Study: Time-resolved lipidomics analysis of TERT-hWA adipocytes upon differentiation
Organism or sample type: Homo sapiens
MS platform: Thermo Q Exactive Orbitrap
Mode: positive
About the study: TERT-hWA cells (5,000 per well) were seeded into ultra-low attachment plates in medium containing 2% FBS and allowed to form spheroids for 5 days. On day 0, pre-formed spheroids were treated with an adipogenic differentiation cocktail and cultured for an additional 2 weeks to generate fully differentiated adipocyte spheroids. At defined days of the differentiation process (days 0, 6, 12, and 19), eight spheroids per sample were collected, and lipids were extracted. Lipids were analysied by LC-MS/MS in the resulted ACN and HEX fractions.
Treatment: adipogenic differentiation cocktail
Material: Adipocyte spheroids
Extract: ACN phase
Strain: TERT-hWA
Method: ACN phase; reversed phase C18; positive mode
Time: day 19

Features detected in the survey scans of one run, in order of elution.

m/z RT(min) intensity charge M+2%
320.2798 4.04 4.4e4 - -
684.8042 4.04 3.4e4 - -
388.2549 4.04 3.1e4 - -
283.1757 4.04 2.6e4 - -
711.5062 4.09 1.3e5 2 -
447.2491 4.09 1.3e5 - -
566.8144 4.09 4.4e4 - -
293.1963 4.09 3.5e4 - -
295.9569 4.09 3.3e4 - -
335.2559 4.09 2.8e4 - -
261.2217 4.09 2.6e4 - -
480.3538 4.13 6.2e4 - -
430.3899 4.22 1.4e5 - -
422.3483 4.22 3.4e4 - -
310.9133 4.22 2.6e4 - -
389.2094 4.27 9.3e4 - -
554.7857 4.27 2.7e4 - -
644.8326 4.27 2.6e4 - -
275.2374 4.31 3.9e4 - -
428.3745 4.31 2.7e4 - -
399.3951 4.35 1.2e5 - -
376.3190 4.35 9.9e4 - -
354.3371 4.35 9.1e4 - -
353.3052 4.35 6.4e4 - -
424.8976 4.35 6.2e4 - -
336.3263 4.35 4.3e4 - -
323.1906 4.35 2.1e4 - -
427.3901 4.40 9.8e4 - -
358.3320 4.40 9.8e4 - -
371.1018 4.40 7.3e4 - -
398.3635 4.40 6.3e4 - -
385.3791 4.40 5.8e4 - -
330.3006 4.40 5.4e4 - -
462.1472 4.40 3.4e4 - -
378.3347 4.40 3.0e4 - -
401.4110 4.44 3.1e4 - -
294.1918 4.44 3.0e4 - -
422.3041 4.44 2.9e4 - -
308.2074 4.44 2.7e4 - -
604.7909 4.44 2.7e4 - -
276.1810 4.44 2.5e4 - -
404.8203 4.44 2.3e4 - -
688.7635 4.44 2.3e4 - -
485.3269 4.49 1.7e5 - -
441.3007 4.49 7.2e4 - -
486.3588 4.49 5.2e4 - -
352.2335 4.49 4.1e4 - -
360.2384 4.49 3.4e4 - -
300.1810 4.49 3.4e4 - -
292.2124 4.49 3.0e4 - -
348.2385 4.49 3.0e4 - -
406.2446 4.49 3.0e4 - -
378.2128 4.49 2.4e4 - -
391.3418 4.53 5.5e4 - -
488.3743 4.53 5.5e4 - -
484.8012 4.53 4.6e4 - -
251.1645 4.53 3.0e4 - -
280.2486 4.53 2.4e4 - -
322.2954 4.53 2.3e4 - -
550.3881 4.58 7.4e4 - -
425.3058 4.62 9.0e4 - -
323.1901 4.62 2.8e4 - -
310.9132 4.62 2.7e4 - -
546.3545 4.66 1.7e5 1 -
392.3739 4.66 1.6e5 - -
552.4035 4.66 1.1e5 - -
964.7152 4.66 1.1e5 - -
365.3461 4.66 1.1e5 - -
347.3159 4.66 9.1e4 - -
268.1548 4.66 3.6e4 - -
253.2162 4.66 3.4e4 - -
299.1471 4.66 3.0e4 - -
385.2354 4.71 8.5e4 - -
684.8033 4.71 2.7e4 - -
314.2329 4.71 2.6e4 - -
482.3252 4.76 1.9e5 - -
353.2666 4.76 1.8e5 - -
386.3266 4.76 1.5e5 - -
390.2493 4.76 3.8e4 - -
560.8728 4.76 3.7e4 - -
337.3141 4.76 3.2e4 - -
251.0005 4.76 3.1e4 - -
876.6628 4.80 1.7e5 - -
303.2897 4.80 1.6e5 - -
389.2094 4.80 1.4e5 - -
325.2716 4.80 7.0e4 - -
776.8077 4.80 3.8e4 - -
442.8278 4.80 3.2e4 - -
271.2271 4.80 2.8e4 - -
340.2121 4.80 2.8e4 - -
348.3476 4.85 1.5e5 - -
563.0695 4.85 9.1e4 3 -
334.2954 4.85 3.4e4 - -
258.1704 4.85 2.9e4 - -
353.2483 4.89 1.8e5 - -
363.2533 4.89 1.4e5 - -
548.3945 4.89 1.3e5 3 -
390.1962 4.89 1.3e5 - -
813.5741 4.89 8.6e4 - -
450.3796 4.89 4.8e4 - -
468.8156 4.89 3.8e4 - -
293.2884 4.89 3.3e4 - -
533.7186 4.93 1.5e5 3 -
791.5608 4.93 1.3e5 2 -
437.2674 4.93 1.3e5 - -
488.3747 4.93 4.5e4 - -
399.1783 4.93 2.7e4 - -
769.5476 4.98 1.7e5 2 -
519.0435 4.98 1.5e5 3 -
416.3375 4.98 7.8e4 - -
339.2879 4.98 3.7e4 - -
332.2434 4.98 2.9e4 - -
709.8250 4.98 2.6e4 - -
955.4976 5.02 4.0e4 - -
514.8764 5.02 3.2e4 - -
384.3478 5.07 1.7e5 1 -
429.4059 5.07 1.7e5 1 -
504.3683 5.07 1.0e5 - -
406.3523 5.07 5.5e4 - -
314.3421 5.07 5.2e4 - -
906.5734 5.07 3.5e4 - -
418.8101 5.07 3.5e4 - -
620.7762 5.07 3.1e4 - -
340.9310 5.07 2.6e4 - -
424.2828 5.11 1.8e5 - -
927.5026 5.11 6.3e4 1 -
834.7658 5.11 3.2e4 - -
273.1390 5.11 2.8e4 - -
340.3942 5.16 1.1e5 1 -
271.2271 5.16 4.0e4 - -
314.3058 5.16 2.9e4 - -
377.2693 5.20 6.8e4 - -
378.2127 5.20 4.2e4 - -
357.3004 5.20 4.1e4 - -
911.5285 5.20 4.0e4 - -
896.7979 5.20 3.7e4 - -
252.1812 5.20 3.6e4 - -
906.8266 5.20 3.2e4 - -
317.3054 5.25 1.3e5 - -
444.3237 5.25 5.7e4 - -
818.7819 5.25 4.0e4 - -
557.4460 5.25 3.5e4 - -
281.1654 5.25 2.9e4 - -
612.5054 5.29 1.8e5 - -
362.3633 5.29 1.0e5 - -
399.2514 5.29 5.7e4 - -
538.3883 5.29 5.1e4 - -
348.3110 5.29 4.4e4 - -
319.2846 5.29 3.5e4 - -
464.3949 5.29 3.4e4 - -
567.8931 5.29 3.0e4 - -
762.8206 5.29 3.0e4 - -
630.8052 5.33 7.1e4 - -
510.3932 5.33 4.3e4 - -
399.2666 5.38 3.9e4 - -
261.1101 5.38 3.8e4 - -
568.4790 5.42 1.6e5 - -
306.2429 5.42 5.3e4 - -
362.3268 5.42 4.7e4 - -
473.3227 5.47 7.1e4 - -
838.8391 5.47 6.2e4 - -
416.2765 5.47 4.2e4 - -
388.2549 5.47 4.0e4 - -
766.7788 5.47 4.0e4 - -
337.2354 5.47 3.5e4 - -
604.7906 5.47 3.4e4 - -
265.1800 5.47 3.0e4 - -
756.7504 5.47 2.9e4 - -
524.4527 5.51 1.5e5 - -
328.3212 5.51 1.1e5 - -
709.8256 5.51 2.9e4 - -
395.3038 5.51 2.9e4 - -
263.0819 5.56 6.6e4 - -
819.5178 5.60 4.8e4 - -
427.2457 5.60 3.6e4 - -
449.3386 5.60 3.2e4 - -
480.4265 5.65 1.6e5 - -
413.2955 5.65 6.6e4 - -
413.2898 5.65 5.2e4 - -
360.8509 5.65 4.9e4 - -
436.3829 5.65 4.6e4 - -
462.1472 5.65 4.5e4 - -
317.8860 5.65 4.0e4 - -
308.2071 5.65 2.9e4 - -
413.2300 5.65 2.8e4 - -
546.4079 5.69 1.3e5 1 -
478.3534 5.69 8.4e4 - -
798.5901 5.69 7.5e4 - -
261.1488 5.69 7.0e4 - -
507.3692 5.69 5.0e4 - -
306.1915 5.69 4.8e4 - -
502.4111 5.69 4.7e4 - -
336.2385 5.69 4.4e4 - -
536.8035 5.69 3.8e4 - -
332.2435 5.69 3.7e4 - -
356.3164 5.69 3.5e4 - -
486.7975 5.69 3.2e4 - -
410.8568 5.74 1.8e5 - -
481.2554 5.74 1.6e5 - -
483.3778 5.74 1.5e5 2 -
300.2173 5.74 1.5e5 - -
426.8422 5.74 1.2e5 1 40
532.3924 5.74 1.1e5 1 -
316.2123 5.74 5.8e4 - -
364.2337 5.74 5.7e4 - -
524.3953 5.74 5.5e4 - -
391.3190 5.74 5.3e4 - -
304.2123 5.74 5.1e4 - -
390.2493 5.74 4.7e4 - -
420.2602 5.74 4.7e4 - -
646.4604 5.74 4.4e4 - -
404.2647 5.74 4.3e4 - -
385.8736 5.74 3.9e4 - -
732.5519 5.74 3.7e4 - -
418.8102 5.74 3.4e4 - -
320.2437 5.74 3.1e4 - -
273.1389 5.74 3.0e4 - -
436.8709 5.78 1.8e5 - -
436.4003 5.78 1.4e5 - -
504.8593 5.78 1.4e5 - -
458.4207 5.78 1.1e5 - -
436.3677 5.78 1.1e5 - -
405.3002 5.78 7.3e4 - -
318.2280 5.78 6.6e4 - -
359.2543 5.78 5.3e4 - -
380.2800 5.78 4.8e4 - -
276.2173 5.78 4.3e4 - -
280.2123 5.78 3.3e4 - -
472.4366 5.83 1.5e5 - -
461.3640 5.83 1.3e5 - -
444.4049 5.83 1.3e5 - -
420.3690 5.83 1.2e5 - -
412.8538 5.83 1.0e5 - -
430.3898 5.83 1.0e5 - -
465.2986 5.83 7.5e4 - -
461.3093 5.83 4.5e4 - -
496.8272 5.83 4.5e4 - -
470.8127 5.83 4.2e4 - -
348.2387 5.83 3.9e4 - -
302.2329 5.83 3.6e4 - -
442.8271 5.83 3.1e4 - -
518.3767 5.87 8.3e4 - -
444.3689 5.87 6.4e4 - -
709.8259 5.87 4.3e4 - -
504.3218 5.87 3.4e4 - -
309.2833 5.87 3.1e4 - -
401.3418 5.92 1.1e5 - -
640.8345 5.92 8.0e4 - -
552.7888 5.92 4.1e4 - -
871.5619 5.96 6.0e4 1 -
269.0747 5.96 5.4e4 - -
583.2956 5.96 4.7e4 - -
492.8853 5.96 3.4e4 - -
491.3494 5.96 3.3e4 - -
421.3721 5.96 3.2e4 - -
472.4888 5.96 3.1e4 - -
381.2983 6.01 8.9e4 - -
816.6417 6.01 7.8e4 - -
427.2828 6.01 4.9e4 - -
832.5789 6.01 3.5e4 - -
288.2537 6.01 2.7e4 - -
538.1456 6.05 1.8e5 - -
358.8543 6.05 1.3e5 - -
494.8301 6.05 9.8e4 - -
371.1015 6.05 4.9e4 - -
508.8577 6.05 4.3e4 - -
620.7764 6.05 3.9e4 - -
337.2351 6.05 3.3e4 - -
576.8454 6.05 3.2e4 - -
546.3434 6.10 1.3e5 - -
478.4106 6.10 6.4e4 - -
564.3735 6.10 4.2e4 - -
506.2104 6.10 3.8e4 - -
844.7942 6.10 3.3e4 - -
567.3220 6.14 1.7e5 1 -
519.3608 6.14 1.4e5 1 -
490.3455 6.14 1.0e5 - -
614.8196 6.14 9.4e4 - -
522.3118 6.14 8.5e4 - -
955.5702 6.14 5.6e4 - -
376.3426 6.14 4.3e4 - -
310.9133 6.14 4.2e4 - -
330.3007 6.14 2.7e4 - -
284.2225 6.14 2.6e4 - -
539.1462 6.19 9.4e4 - -
540.1433 6.19 5.5e4 - -
352.1031 6.19 3.2e4 - -
476.9065 6.19 2.5e4 - -
730.2460 6.23 1.7e5 1 -
486.7981 6.23 2.8e4 - -
967.5916 6.27 1.2e5 1 -
562.8178 6.27 8.3e4 - -
990.6680 6.27 6.5e4 1 -
831.5757 6.27 5.9e4 - -
416.8131 6.27 5.1e4 - -
276.8788 6.27 3.7e4 - -
536.4528 6.27 3.1e4 - -
962.6359 6.32 1.7e5 1 21
684.5635 6.32 6.9e4 - -
468.8158 6.32 4.1e4 - -
554.7855 6.32 3.2e4 - -
495.8343 6.32 3.2e4 - -
252.1815 6.32 3.0e4 - -
482.3248 6.36 3.3e4 - -
252.9975 6.36 3.1e4 - -
640.5367 6.41 7.1e4 - -
748.5493 6.41 5.5e4 - -
766.7797 6.41 4.5e4 - -
271.2271 6.41 3.7e4 - -
369.1894 6.41 3.1e4 - -
688.7636 6.41 2.8e4 - -
822.4831 6.45 4.8e4 - -
752.7915 6.45 3.9e4 - -
288.9557 6.45 2.9e4 - -
557.4461 6.49 2.9e4 - -
531.3116 6.54 1.4e5 - -
596.5105 6.54 7.6e4 - -
375.0669 6.54 4.0e4 - -
536.8791 6.58 2.8e4 - -
327.1785 6.58 2.5e4 - -
442.3321 6.63 1.9e5 1 -
470.3640 6.63 1.5e5 1 -
450.3376 6.63 1.1e5 - -
425.3058 6.63 1.1e5 1 -
473.3224 6.63 4.2e4 - -
323.1470 6.63 3.2e4 - -
259.2056 6.63 3.1e4 - -
552.4845 6.67 8.2e4 - -
964.7866 6.67 3.4e4 - -
418.8104 6.67 3.4e4 - -
344.2073 6.67 3.0e4 - -
307.8571 6.67 2.9e4 - -
309.2839 6.67 2.9e4 - -
407.3345 6.67 2.2e4 - -
399.3475 6.72 3.4e4 - -
489.8769 6.72 2.9e4 - -
684.8042 6.76 5.5e4 - -
288.2538 6.76 2.4e4 - -
271.0331 6.80 6.7e4 - -
886.7693 6.80 3.3e4 - -
508.4583 6.85 8.2e4 - -
529.4005 6.85 2.9e4 - -
824.5299 6.90 1.5e5 1 -
776.5807 6.90 6.2e4 - -
330.3008 6.90 3.4e4 - -
298.3474 6.90 3.0e4 - -
798.5141 6.94 1.4e5 - -
314.2327 6.94 2.6e4 - -
471.2881 6.98 1.4e5 1 -
477.3561 6.98 6.5e4 - -
325.1998 6.98 3.5e4 - -
349.0607 6.98 3.3e4 - -
285.2429 6.98 2.5e4 - -
488.3956 7.03 1.6e5 1 -
493.3509 7.03 1.5e5 1 -
326.3422 7.03 1.1e5 - -
480.8414 7.03 8.2e4 - -
464.4316 7.03 6.9e4 - -
368.8720 7.03 2.9e4 - -
318.2430 7.03 2.6e4 - -
379.2531 7.03 2.5e4 - -
516.4271 7.08 1.9e5 1 -
334.2228 7.08 6.6e4 - -
509.3260 7.08 5.4e4 - -
350.2178 7.08 5.2e4 - -
320.2438 7.08 3.4e4 - -
253.2163 7.08 3.1e4 - -
702.5374 7.08 2.7e4 - -
281.1652 7.08 2.6e4 - -
546.8321 7.12 1.2e5 - -
290.1964 7.12 7.4e4 - -
332.9160 7.12 4.3e4 - -
393.2880 7.12 4.1e4 - -
468.8909 7.12 3.8e4 - -
294.1919 7.12 3.6e4 - -
292.2123 7.12 3.5e4 - -
421.8892 7.12 3.2e4 - -
408.2609 7.12 3.1e4 - -
458.4212 7.12 3.1e4 - -
439.8723 7.12 2.7e4 - -
478.8446 7.16 1.4e5 - -
580.2290 7.16 1.4e5 1 33
286.9076 7.16 5.9e4 - -
490.3897 7.16 4.0e4 - -
538.8004 7.16 4.0e4 - -
445.3317 7.16 3.3e4 - -
340.2121 7.16 3.2e4 - -
308.2073 7.16 3.2e4 - -
330.2282 7.16 2.8e4 - -
804.2650 7.21 1.2e5 - -
371.1016 7.21 4.8e4 - -
719.8549 7.21 3.7e4 - -
340.9310 7.21 3.3e4 - -
777.8132 7.21 3.0e4 - -
313.2359 7.21 2.8e4 - -
674.7757 7.21 2.5e4 - -
647.4237 7.25 1.5e5 - -
710.4921 7.25 1.1e5 - -
420.4055 7.25 8.5e4 - -
264.9287 7.25 6.4e4 - -
